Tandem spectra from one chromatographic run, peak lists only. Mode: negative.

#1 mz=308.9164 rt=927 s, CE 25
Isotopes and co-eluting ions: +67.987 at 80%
104.9527(1.000), 97.4795(0.164), 110.5549(0.116), 144.3961(0.106)
210.9793(0.104), 131.4746(0.101)

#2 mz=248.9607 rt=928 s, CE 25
112.9844(1.000)

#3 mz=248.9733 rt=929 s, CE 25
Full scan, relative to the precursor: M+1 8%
248.9731(1.000), 112.9844(0.018)

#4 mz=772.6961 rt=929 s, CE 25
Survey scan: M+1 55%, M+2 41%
230.1174(1.000), 697.0518(0.771), 449.1256(0.644), 343.0299(0.556)

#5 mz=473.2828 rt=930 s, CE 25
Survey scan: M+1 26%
473.2821(1.000), 97.4768(0.074), 138.6608(0.055), 175.3211(0.052)
115.8003(0.051), 293.0287(0.050), 162.7113(0.049)

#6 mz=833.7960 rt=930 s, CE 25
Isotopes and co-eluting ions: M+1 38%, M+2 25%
580.3697(1.000), 827.4327(0.369), 661.7192(0.295), 777.8354(0.290)
163.8379(0.266)

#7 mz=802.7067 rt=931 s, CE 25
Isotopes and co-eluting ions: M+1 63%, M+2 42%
766.7250(1.000), 725.5219(0.241), 474.1187(0.231), 304.1175(0.213)
294.1018(0.205), 90.8682(0.201)

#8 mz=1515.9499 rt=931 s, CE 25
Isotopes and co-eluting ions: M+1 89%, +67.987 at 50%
761.3430(1.000), 543.5800(0.962), 573.3460(0.907), 92.6287(0.858)
390.9211(0.858), 95.6266(0.848), 342.4762(0.846), 170.0177(0.784)
392.6789(0.777)

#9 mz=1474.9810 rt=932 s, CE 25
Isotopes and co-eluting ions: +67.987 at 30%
281.2487(1.000), 279.2333(0.983), 218.9147(0.403), 91.0071(0.341)

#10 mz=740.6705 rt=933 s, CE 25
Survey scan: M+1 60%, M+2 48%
97.4795(1.000), 157.2348(0.797), 477.2285(0.758), 424.0333(0.737)
212.6716(0.718), 101.7381(0.708), 185.6222(0.685), 117.3799(0.612)

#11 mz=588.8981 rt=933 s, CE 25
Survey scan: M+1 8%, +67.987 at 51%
112.9841(1.000), 97.4774(0.524), 114.1904(0.415), 104.3938(0.385)
236.7733(0.367), 98.0265(0.347), 114.6213(0.334), 110.3411(0.323)

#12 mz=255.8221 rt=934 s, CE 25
219.8451(1.000), 97.4754(0.292), 97.4824(0.134), 230.3611(0.062)
187.4550(0.045), 81.1838(0.044), 159.5032(0.044), 85.5067(0.039)
121.3292(0.037)

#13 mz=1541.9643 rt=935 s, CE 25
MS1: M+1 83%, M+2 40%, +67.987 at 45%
97.4811(1.000), 97.4743(0.450), 1003.4227(0.428), 1461.8893(0.369)
230.4404(0.354), 239.4903(0.339), 464.3436(0.321), 293.8626(0.310)
351.4941(0.306), 205.8877(0.306), 135.7614(0.302), 597.2957(0.302)

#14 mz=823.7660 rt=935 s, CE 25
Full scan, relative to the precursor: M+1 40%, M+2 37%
97.4757(1.000), 428.9232(0.481), 678.8696(0.472), 129.4656(0.447)
80.6304(0.408), 80.2097(0.405), 88.2051(0.382)

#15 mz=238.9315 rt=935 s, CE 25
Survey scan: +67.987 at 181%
102.9555(1.000), 195.1391(0.194), 112.9842(0.077), 204.8059(0.056)
83.9138(0.054), 237.1915(0.052), 88.1161(0.044)

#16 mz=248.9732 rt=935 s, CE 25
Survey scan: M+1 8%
248.9732(1.000), 112.9844(0.017)

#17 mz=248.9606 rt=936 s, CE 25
112.9842(1.000)

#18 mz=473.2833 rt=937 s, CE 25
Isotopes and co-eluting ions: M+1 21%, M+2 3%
473.2820(1.000), 453.2852(0.042), 137.0325(0.037)

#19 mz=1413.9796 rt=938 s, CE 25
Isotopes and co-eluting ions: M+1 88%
281.2477(1.000), 152.9948(0.863), 253.2173(0.687), 267.2336(0.655)
78.9570(0.482), 685.4800(0.306), 1156.6967(0.276), 858.9945(0.260)
988.6194(0.246), 417.2411(0.239), 1304.8622(0.238), 769.8455(0.233)
652.9057(0.230), 252.1273(0.216), 671.4677(0.211), 148.8657(0.187)
75.9221(0.181)

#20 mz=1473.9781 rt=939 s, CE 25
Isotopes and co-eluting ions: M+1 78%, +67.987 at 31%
281.2485(1.000), 279.2332(0.780), 1473.9698(0.506), 855.4542(0.345)
417.2371(0.342), 152.9952(0.317), 770.0293(0.312), 1287.2605(0.306)
247.1181(0.256), 93.9783(0.238), 255.2646(0.216)

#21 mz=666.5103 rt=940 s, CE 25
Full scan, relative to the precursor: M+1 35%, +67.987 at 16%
241.2161(1.000), 377.2114(0.669), 152.9951(0.529), 288.2955(0.336)
78.9572(0.237), 310.1334(0.234), 666.5148(0.217), 424.2819(0.213)
613.6128(0.200), 217.9480(0.189)

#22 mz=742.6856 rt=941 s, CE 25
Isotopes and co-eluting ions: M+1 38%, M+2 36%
538.9235(1.000), 80.0991(0.949), 116.1259(0.933), 251.0933(0.886)
266.9973(0.853), 241.7749(0.812)

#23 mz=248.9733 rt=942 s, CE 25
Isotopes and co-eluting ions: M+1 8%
248.9732(1.000), 112.9844(0.022)

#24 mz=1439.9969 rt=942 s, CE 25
281.2493(1.000), 279.2328(0.953), 152.9949(0.915), 267.2329(0.689)
78.9571(0.390), 417.2414(0.333), 415.2269(0.331), 697.4817(0.265)
403.2245(0.224), 650.3585(0.211), 1417.1630(0.207), 433.2325(0.206)
1388.2283(0.203), 751.7358(0.200), 1124.6055(0.193), 421.2376(0.190)
96.9683(0.161)

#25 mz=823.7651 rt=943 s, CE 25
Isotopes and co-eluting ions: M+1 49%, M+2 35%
506.8262(1.000), 372.7483(0.906), 90.9111(0.847), 166.9765(0.836)
208.9710(0.834)

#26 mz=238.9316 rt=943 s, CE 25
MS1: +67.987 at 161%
102.9556(1.000), 195.1386(0.114), 230.2288(0.061), 112.9840(0.057)
167.7913(0.048), 75.8922(0.037)

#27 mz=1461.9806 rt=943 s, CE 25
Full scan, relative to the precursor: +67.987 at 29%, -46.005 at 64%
282.1219(1.000), 369.7576(0.924), 1165.9342(0.919), 514.2742(0.868)
102.0542(0.862), 335.7891(0.837), 157.9332(0.823)

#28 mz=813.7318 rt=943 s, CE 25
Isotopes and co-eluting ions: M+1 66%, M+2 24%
580.3726(1.000), 580.4510(0.975), 773.4922(0.524), 76.9474(0.486)
118.0327(0.426)

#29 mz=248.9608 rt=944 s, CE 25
112.9844(1.000)

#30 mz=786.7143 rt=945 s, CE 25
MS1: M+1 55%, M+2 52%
211.7784(1.000), 736.4435(0.986), 455.4829(0.948), 351.7000(0.887)

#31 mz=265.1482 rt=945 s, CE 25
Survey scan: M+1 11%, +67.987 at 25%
265.1479(1.000), 219.8454(0.165), 96.9584(0.079), 184.8410(0.056)
177.9342(0.054), 127.8652(0.043), 79.8816(0.041)

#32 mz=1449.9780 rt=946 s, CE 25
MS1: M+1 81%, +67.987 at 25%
281.2485(1.000), 152.9952(0.461), 253.2177(0.372), 417.2395(0.288)
1437.9014(0.221), 593.2183(0.218), 1134.1478(0.216), 234.0289(0.199)
1366.4087(0.195), 487.3098(0.186), 522.0835(0.183), 1212.7709(0.178)

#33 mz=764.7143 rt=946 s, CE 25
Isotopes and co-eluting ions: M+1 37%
97.4782(1.000), 718.7090(0.690), 183.7043(0.441), 86.3056(0.405)
660.4832(0.390), 209.4870(0.382)

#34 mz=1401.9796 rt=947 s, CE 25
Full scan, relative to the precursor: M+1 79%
281.2486(1.000), 152.9949(0.586), 253.2172(0.439), 78.9569(0.363)
255.2327(0.347), 417.2401(0.304), 673.4825(0.247), 389.2098(0.222)
671.4645(0.217), 227.2015(0.215), 1401.9733(0.197), 391.2253(0.194)
363.1936(0.085), 645.4519(0.081), 1241.0320(0.081), 699.4886(0.077)
709.1930(0.074), 230.2468(0.074), 409.2395(0.074), 524.9488(0.062)
96.9672(0.059), 169.2032(0.059)

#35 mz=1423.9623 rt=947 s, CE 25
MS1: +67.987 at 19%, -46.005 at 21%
281.2485(1.000), 1423.9486(0.970), 1335.2833(0.539), 253.2182(0.516)
588.7905(0.449), 255.2296(0.417), 360.1899(0.412), 252.8500(0.371)
93.0442(0.341), 198.2142(0.325)

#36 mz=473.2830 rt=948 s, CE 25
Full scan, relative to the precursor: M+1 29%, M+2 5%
473.2823(1.000), 230.2598(0.083), 353.3755(0.048), 159.1531(0.041)
165.8285(0.036)

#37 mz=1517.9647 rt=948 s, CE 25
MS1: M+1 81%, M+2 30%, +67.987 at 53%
97.4782(1.000), 1449.9575(0.188), 281.2494(0.186), 230.1877(0.177)
305.2789(0.143), 208.7892(0.121), 140.9127(0.119), 365.2454(0.113)
235.0386(0.112), 118.5254(0.109), 78.8216(0.105), 218.1320(0.101)
136.5832(0.100), 150.5145(0.100), 100.5944(0.095)

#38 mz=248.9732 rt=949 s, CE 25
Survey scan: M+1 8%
248.9731(1.000), 112.9843(0.012)

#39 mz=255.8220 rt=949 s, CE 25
219.8451(1.000), 255.8229(0.089), 160.8479(0.031)

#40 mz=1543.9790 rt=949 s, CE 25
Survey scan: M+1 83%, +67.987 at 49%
97.4791(1.000), 281.2488(0.353), 230.2081(0.153), 133.5778(0.141)
895.0163(0.125), 219.8815(0.119), 1076.8507(0.117), 417.2425(0.115)
112.0613(0.109), 152.9961(0.109), 320.6515(0.107), 161.4900(0.105)
132.2787(0.102)

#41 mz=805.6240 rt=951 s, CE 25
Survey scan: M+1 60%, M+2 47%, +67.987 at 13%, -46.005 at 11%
627.5221(1.000), 759.6202(0.407), 508.0408(0.139), 654.8391(0.132)
742.9294(0.123)

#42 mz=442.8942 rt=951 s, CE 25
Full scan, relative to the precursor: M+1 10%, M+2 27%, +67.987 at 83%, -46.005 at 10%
102.9556(1.000), 238.9322(0.364), 112.9841(0.293), 167.9524(0.290)
75.1022(0.219), 240.1967(0.209), 88.0612(0.209)

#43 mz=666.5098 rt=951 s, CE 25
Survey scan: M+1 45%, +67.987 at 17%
241.2178(1.000), 152.9949(0.430), 288.2929(0.421), 377.2093(0.226)
554.8583(0.166)

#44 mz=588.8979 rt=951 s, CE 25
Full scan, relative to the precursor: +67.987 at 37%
112.9839(1.000), 580.3973(0.942), 248.9601(0.908), 279.0173(0.400)
180.9718(0.396), 98.1156(0.383), 540.3537(0.382), 478.0322(0.350)

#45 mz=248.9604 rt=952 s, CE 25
112.9843(1.000)

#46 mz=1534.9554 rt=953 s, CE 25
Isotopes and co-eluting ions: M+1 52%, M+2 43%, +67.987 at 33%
97.4772(1.000), 595.1642(0.362), 624.1600(0.332), 1182.0724(0.323)
705.5849(0.297), 147.1440(0.282), 413.3745(0.267), 76.7898(0.264)
163.8556(0.254), 88.7409(0.240)

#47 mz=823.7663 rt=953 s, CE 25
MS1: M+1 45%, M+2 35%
580.4322(1.000), 580.3509(0.609), 580.5125(0.464), 611.5423(0.423)
788.9231(0.422), 510.0790(0.378), 213.8747(0.365), 75.9694(0.358)

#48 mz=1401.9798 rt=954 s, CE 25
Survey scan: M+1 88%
281.2492(1.000), 255.2332(0.663), 152.9950(0.520), 253.2168(0.382)
417.2398(0.358), 671.4660(0.307), 389.2077(0.300), 673.4784(0.260)
78.9570(0.243), 645.4432(0.216), 391.2261(0.214), 699.4987(0.210)
409.2336(0.195), 873.3788(0.175), 907.0231(0.173), 1107.1321(0.158)
925.9132(0.156), 158.0523(0.145), 382.2360(0.143), 139.8158(0.131)

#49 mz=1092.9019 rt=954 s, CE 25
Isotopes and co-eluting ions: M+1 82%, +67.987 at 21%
255.2328(1.000), 646.6143(0.214), 790.6575(0.161), 113.0228(0.145)
269.2492(0.117), 808.6677(0.102), 240.9202(0.072), 893.0541(0.069)
523.1354(0.069), 436.7716(0.066), 646.4476(0.065), 134.0776(0.061)
451.2491(0.060), 238.8393(0.058), 90.0068(0.055), 123.0703(0.054)

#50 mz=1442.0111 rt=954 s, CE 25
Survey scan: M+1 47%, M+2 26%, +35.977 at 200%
281.2491(1.000), 152.9948(0.369), 417.2403(0.312), 78.9572(0.303)
267.2332(0.276), 403.2245(0.216), 1024.0961(0.202), 323.1079(0.188)
1126.7722(0.155), 421.2356(0.153), 130.0411(0.144), 96.9678(0.128)
130.8365(0.126), 95.9272(0.124)

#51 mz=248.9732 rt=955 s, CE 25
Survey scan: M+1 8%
248.9731(1.000), 112.9844(0.019)

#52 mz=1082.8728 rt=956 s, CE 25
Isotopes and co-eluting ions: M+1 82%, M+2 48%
1046.4003(1.000), 426.4565(0.954), 749.7562(0.833), 341.9949(0.766)
552.6938(0.752), 157.9825(0.741), 86.9242(0.726)

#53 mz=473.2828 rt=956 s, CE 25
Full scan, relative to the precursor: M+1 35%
473.2824(1.000), 230.0306(0.065), 385.8982(0.053), 322.8197(0.047)

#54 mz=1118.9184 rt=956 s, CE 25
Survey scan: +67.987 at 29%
281.2486(1.000), 580.3967(0.161), 646.6113(0.157), 790.6569(0.100)
295.2635(0.090), 113.0226(0.080), 365.3432(0.070), 101.0229(0.069)
808.6630(0.067), 390.3700(0.057), 97.0868(0.048), 749.3457(0.047)
91.0684(0.045), 102.8624(0.044), 429.6541(0.043)

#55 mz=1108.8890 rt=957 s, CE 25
97.4773(1.000), 1056.3585(0.132), 1095.2739(0.116), 246.5504(0.115)
126.3763(0.104), 227.3647(0.100), 134.4215(0.090), 115.7943(0.089)

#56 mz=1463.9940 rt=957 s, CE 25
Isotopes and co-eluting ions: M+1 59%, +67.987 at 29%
281.2480(1.000), 469.4719(0.805), 705.2705(0.774), 1443.7654(0.764)
455.4315(0.763), 673.0999(0.708), 600.8173(0.698), 939.2537(0.661)
550.3008(0.650), 498.2378(0.606)

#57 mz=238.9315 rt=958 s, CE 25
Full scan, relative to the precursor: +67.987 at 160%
102.9555(1.000), 195.1388(0.121), 112.9840(0.113), 97.9087(0.058)

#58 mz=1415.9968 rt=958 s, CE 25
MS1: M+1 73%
152.9950(1.000), 281.2485(0.922), 580.4420(0.905), 580.3562(0.744)
255.2332(0.575), 1203.8397(0.388), 987.9796(0.387), 948.1719(0.374)
586.1864(0.364), 228.1033(0.361), 176.0414(0.339), 164.7983(0.332)

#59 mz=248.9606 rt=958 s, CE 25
112.9844(1.000)

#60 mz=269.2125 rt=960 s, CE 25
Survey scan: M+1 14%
269.2122(1.000), 269.1544(0.397), 269.1804(0.112), 268.7383(0.083)

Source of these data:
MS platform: Thermo Q Exactive Orbitrap
Preparation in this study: Cell pellets extracted with methanol-chloroform, organic phase dried and reconstituted in 50% isopropanol/acetonitrile; reversed-phase C18 UPLC (CSH), Q Exactive Orbitrap, DDA, positive and negative modes.
Run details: method: negative ion mode; run type: pooled QC; material: Renal cancer cells (RCC4); chromatography: Reversed phase; ACQUITY UPLC CSH C18 (150 x 2.1mm,1.7um); sample source: Renal cancer cells (RCC4) Factor Value[Ion
Data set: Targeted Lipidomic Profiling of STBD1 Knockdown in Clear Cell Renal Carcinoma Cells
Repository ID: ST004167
